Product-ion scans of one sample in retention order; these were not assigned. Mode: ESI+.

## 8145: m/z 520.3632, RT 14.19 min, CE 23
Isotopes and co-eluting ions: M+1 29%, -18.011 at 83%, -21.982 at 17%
    mass = 156.8399, int = 999
    mass = 515.0087, int = 970
    mass = 300.0639, int = 951
    mass = 402.1568, int = 926
    mass = 57.0871, int = 891
    mass = 392.8975, int = 887
    mass = 57.9546, int = 880
    mass = 492.0144, int = 845
    mass = 108.9192, int = 828
    mass = 59.9992, int = 822

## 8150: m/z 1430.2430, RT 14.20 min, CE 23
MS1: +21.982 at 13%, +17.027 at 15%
    mass = 1242.0808, int = 999
    mass = 1270.1108, int = 919
    mass = 425.3631, int = 888
    mass = 453.3936, int = 769
    mass = 397.3314, int = 656
    mass = 369.2989, int = 514
    mass = 1214.0527, int = 510
    mass = 799.7192, int = 429
    mass = 999.8931, int = 399
    mass = 971.8627, int = 388

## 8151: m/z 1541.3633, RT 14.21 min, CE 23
    mass = 202.0889, int = 999
    mass = 189.9836, int = 649
    mass = 185.0709, int = 591
    mass = 154.7351, int = 571
    mass = 609.4203, int = 569
    mass = 840.8597, int = 556
    mass = 525.3289, int = 548
    mass = 309.1641, int = 537
    mass = 251.7530, int = 517

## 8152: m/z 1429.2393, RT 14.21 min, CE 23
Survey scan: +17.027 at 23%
    mass = 1268.0958, int = 999
    mass = 1240.0751, int = 902
    mass = 425.3629, int = 896
    mass = 397.3333, int = 669
    mass = 1212.0325, int = 467
    mass = 369.3000, int = 465
    mass = 797.7026, int = 383
    mass = 769.6650, int = 366
    mass = 202.0889, int = 341
    mass = 527.4859, int = 324

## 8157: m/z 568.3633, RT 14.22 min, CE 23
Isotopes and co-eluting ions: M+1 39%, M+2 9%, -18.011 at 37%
    mass = 483.2724, int = 999
    mass = 462.0928, int = 336
    mass = 297.7444, int = 313

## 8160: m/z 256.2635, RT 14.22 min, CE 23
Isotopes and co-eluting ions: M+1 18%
    mass = 256.2632, int = 999

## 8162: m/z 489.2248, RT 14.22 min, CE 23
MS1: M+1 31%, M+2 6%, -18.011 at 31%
    mass = 489.2253, int = 999
    mass = 433.2509, int = 21
    mass = 377.1873, int = 19
    mass = 478.5694, int = 11
    mass = 53.9680, int = 10
    mass = 269.0605, int = 10
    mass = 307.2744, int = 9

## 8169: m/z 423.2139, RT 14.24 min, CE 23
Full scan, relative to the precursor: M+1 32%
    mass = 423.2140, int = 999
    mass = 89.0597, int = 35
    mass = 202.0654, int = 23
    mass = 133.0859, int = 20
    mass = 148.9757, int = 12
    mass = 218.0121, int = 11
    mass = 152.9951, int = 11

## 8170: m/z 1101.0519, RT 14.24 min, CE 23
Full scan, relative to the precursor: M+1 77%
    mass = 147.1443, int = 999
    mass = 860.8981, int = 972
    mass = 807.1000, int = 888
    mass = 1087.2775, int = 885

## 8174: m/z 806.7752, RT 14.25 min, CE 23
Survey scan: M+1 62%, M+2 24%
    mass = 369.3525, int = 999
    mass = 398.9659, int = 205
    mass = 147.1621, int = 203
    mass = 357.1315, int = 187
    mass = 610.0001, int = 182

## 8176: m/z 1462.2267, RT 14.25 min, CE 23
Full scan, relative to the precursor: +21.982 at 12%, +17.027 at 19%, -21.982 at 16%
    mass = 1462.2266, int = 999

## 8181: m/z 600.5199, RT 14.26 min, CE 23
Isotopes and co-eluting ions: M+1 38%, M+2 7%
    mass = 600.5114, int = 999
    mass = 470.8651, int = 853
    mass = 316.8666, int = 830
    mass = 214.9908, int = 801

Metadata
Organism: Homo sapiens
Mass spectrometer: Thermo Orbitrap Exploris 240
Sample: time: 72 hours post infection; treatment: HCMV infection (TB40/E-GFP); strain: HFF-hTERT fibroblasts; material: cultured fibroblast cells
Project: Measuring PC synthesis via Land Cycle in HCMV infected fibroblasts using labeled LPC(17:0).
